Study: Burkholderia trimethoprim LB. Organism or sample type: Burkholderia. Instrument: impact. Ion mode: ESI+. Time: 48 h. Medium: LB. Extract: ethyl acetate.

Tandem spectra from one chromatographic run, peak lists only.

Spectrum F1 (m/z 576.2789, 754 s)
| peak_mz | RA |
| :--- | :--- |
| 223.0437 | 3 |
| 251.0753 | 5 |
| 279.1074 | 4 |
| 301.1406 | 100 |
| 302.1444 | 10 |
| 307.1377 | 3 |
| 437.2083 | 22 |
| 437.7100 | 12 |
| 438.2111 | 4 |

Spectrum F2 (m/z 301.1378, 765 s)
| peak_mz | RA |
| :--- | :--- |
| 173.0836 | 7 |
| 301.1409 | 100 |

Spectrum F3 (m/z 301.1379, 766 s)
| peak_mz | RA |
| :--- | :--- |
| 173.0832 | 5 |
| 301.1406 | 100 |

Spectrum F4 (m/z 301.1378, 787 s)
| peak_mz | RA |
| :--- | :--- |
| 95.0856 | 5 |
| 301.1408 | 100 |

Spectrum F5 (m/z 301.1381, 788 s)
| peak_mz | RA |
| :--- | :--- |
| 133.1015 | 5 |
| 301.1413 | 100 |

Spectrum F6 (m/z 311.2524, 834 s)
| peak_mz | RA |
| :--- | :--- |
| 311.2550 | 100 |

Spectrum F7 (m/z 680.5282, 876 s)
| peak_mz | RA |
| :--- | :--- |
| 231.1430 | 16 |
| 350.2581 | 76 |
| 350.7599 | 31 |
| 351.2608 | 8 |
| 353.2662 | 100 |
| 354.2701 | 17 |
| 387.2420 | 3 |
| 515.3965 | 39 |
| 515.8979 | 27 |
| 516.3994 | 10 |

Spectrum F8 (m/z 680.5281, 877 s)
| peak_mz | RA |
| :--- | :--- |
| 231.1426 | 14 |
| 350.2581 | 80 |
| 350.7597 | 34 |
| 351.2613 | 9 |
| 353.2665 | 100 |
| 354.2700 | 16 |
| 387.2429 | 3 |
| 515.3966 | 35 |
| 515.8987 | 22 |
| 516.4004 | 9 |

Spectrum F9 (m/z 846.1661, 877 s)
| peak_mz | RA |
| :--- | :--- |
| 350.2581 | 100 |
| 350.7598 | 42 |
| 351.2621 | 11 |
| 515.3966 | 40 |
| 515.8982 | 26 |
| 516.3993 | 9 |

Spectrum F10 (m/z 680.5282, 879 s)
| peak_mz | RA |
| :--- | :--- |
| 231.1427 | 14 |
| 350.2576 | 79 |
| 350.7593 | 33 |
| 351.2611 | 9 |
| 353.2660 | 100 |
| 354.2693 | 17 |
| 515.3961 | 35 |
| 515.8978 | 23 |
| 516.3994 | 8 |

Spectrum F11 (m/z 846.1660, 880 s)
| peak_mz | RA |
| :--- | :--- |
| 350.2572 | 100 |
| 350.7590 | 42 |
| 351.2604 | 11 |
| 515.3950 | 36 |
| 515.8972 | 24 |
| 516.3981 | 9 |

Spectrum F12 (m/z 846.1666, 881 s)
| peak_mz | RA |
| :--- | :--- |
| 350.2572 | 100 |
| 350.7587 | 42 |
| 351.2600 | 11 |
| 515.3944 | 41 |
| 515.8961 | 25 |
| 516.3981 | 8 |
